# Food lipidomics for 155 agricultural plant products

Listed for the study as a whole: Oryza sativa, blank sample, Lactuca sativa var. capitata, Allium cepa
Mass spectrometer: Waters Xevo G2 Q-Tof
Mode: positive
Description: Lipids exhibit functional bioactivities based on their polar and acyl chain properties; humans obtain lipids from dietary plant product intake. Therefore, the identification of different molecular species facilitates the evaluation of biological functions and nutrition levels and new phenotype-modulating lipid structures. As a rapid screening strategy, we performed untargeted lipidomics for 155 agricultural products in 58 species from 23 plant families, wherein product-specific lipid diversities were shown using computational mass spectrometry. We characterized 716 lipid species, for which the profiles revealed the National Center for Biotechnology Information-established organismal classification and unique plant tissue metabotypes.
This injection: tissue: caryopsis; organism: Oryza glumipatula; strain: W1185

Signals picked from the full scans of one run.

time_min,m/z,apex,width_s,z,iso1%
4.69,813.621,1.7e3,5,-,-
4.69,392.276,1.3e3,12,-,-
4.69,187.098,7.6e2,9,-,-
4.69,195.103,6.0e2,17,-,-
4.71,673.553,1.1e3,7,1,61
4.71,399.352,9.1e2,10,-,-
4.71,237.155,8.5e2,14,-,-
4.71,274.166,8.0e2,11,-,-
4.71,646.543,7.7e2,8,-,-
4.73,776.624,1.6e3,7,-,-
4.73,777.616,8.4e2,8,-,-
4.73,103.112,7.3e2,16,-,-
4.73,185.121,7.0e2,11,-,-
4.73,413.267,6.9e2,16,-,-
4.73,702.562,6.0e2,4,-,-
4.73,255.123,5.9e2,23,-,-
4.75,139.051,8.4e2,24,-,-
4.75,749.622,6.7e2,4,-,-
4.75,802.638,6.1e2,4,-,-
4.76,267.148,7.4e2,7,-,-
4.76,153.093,6.3e2,15,-,-
4.76,269.252,6.2e2,3,-,-
4.77,251.187,1.3e3,28,-,-
4.77,938.680,7.8e2,4,-,-
4.77,241.147,7.7e2,6,-,-
4.77,604.441,7.5e2,3,-,-
4.77,562.523,6.3e2,4,-,-
4.78,229.147,8.7e2,38,-,-
4.78,280.159,6.8e2,5,-,-
4.79,225.109,6.8e2,11,-,-
4.80,227.136,1.1e3,10,-,-
4.80,185.117,8.1e2,15,-,-
4.81,253.147,9.4e2,8,-,-
4.81,241.142,8.6e2,13,-,-
4.82,427.378,1.5e3,15,1,36
4.82,584.567,1.2e3,4,-,-
4.82,209.118,1.1e3,23,-,-
4.82,193.144,9.1e2,4,-,-
4.82,201.114,8.6e2,77,-,-
4.82,589.425,6.1e2,3,-,-
4.83,774.597,1.6e3,4,-,-
4.83,582.590,1.4e3,4,1,45
4.83,779.556,1.1e3,5,-,-
4.83,670.644,9.4e2,4,-,-
4.83,371.319,7.0e2,7,-,-
4.83,211.098,6.9e2,30,-,-
4.84,229.140,1.1e3,5,-,-
4.84,754.625,9.2e2,5,1,43
4.85,577.427,1.4e3,6,-,-
4.85,255.159,1.1e3,28,-,-
4.85,205.085,1.0e3,8,-,-
4.85,568.579,9.6e2,2,-,-
4.86,610.536,7.1e2,5,-,-
4.86,262.161,6.5e2,8,-,-
4.87,773.641,1.6e3,7,-,-
4.87,1179.849,1.5e3,3,-,-
4.87,129.106,1.3e3,4,-,-
4.87,199.168,9.3e2,11,-,-
4.87,267.153,7.6e2,5,-,-
4.87,782.560,6.8e2,8,-,-
4.87,763.586,6.6e2,7,-,-
4.87,165.091,6.4e2,8,-,-
4.89,155.108,1.1e3,26,-,-
4.89,578.423,8.1e2,8,-,-
4.89,111.082,6.9e2,16,-,-
4.89,304.176,6.2e2,11,-,-
4.89,564.535,6.0e2,5,-,-
4.90,805.579,1.1e3,9,1,41
4.90,237.146,7.6e2,4,-,-
4.91,420.319,1.4e3,35,1,24
4.91,171.149,1.3e3,22,-,-
4.91,177.164,1.2e3,4,-,-
4.91,177.055,8.6e2,6,-,-
4.91,299.267,8.0e2,5,-,-
4.91,219.211,7.5e2,4,-,-
4.91,187.097,6.1e2,41,-,-
4.93,217.195,1.7e3,7,-,-
4.93,205.195,1.2e3,5,-,-
4.93,591.497,7.1e2,6,-,-
4.95,211.133,1.3e3,40,-,-
4.97,629.458,1.1e3,7,-,-
4.97,213.107,8.3e2,7,-,-
4.97,838.657,7.5e2,8,-,-
5.00,193.145,1.1e3,16,-,-
5.00,690.566,7.2e2,6,-,-
5.00,229.112,7.0e2,9,-,-
5.00,577.443,6.3e2,5,-,-
5.02,705.581,1.4e3,7,-,-
5.02,596.525,1.1e3,9,-,-
5.02,318.193,1.0e3,14,-,-
5.02,195.134,9.8e2,14,-,-
5.02,197.118,8.5e2,21,-,-
5.02,725.414,6.1e2,7,-,-
5.04,623.525,8.0e2,10,-,-
5.04,167.109,7.2e2,16,-,-
5.04,171.134,6.5e2,13,-,-
5.04,241.144,6.1e2,12,-,-
5.05,638.536,8.2e2,7,-,-
5.05,239.133,7.2e2,19,-,-
5.07,245.141,1.6e3,9,-,-
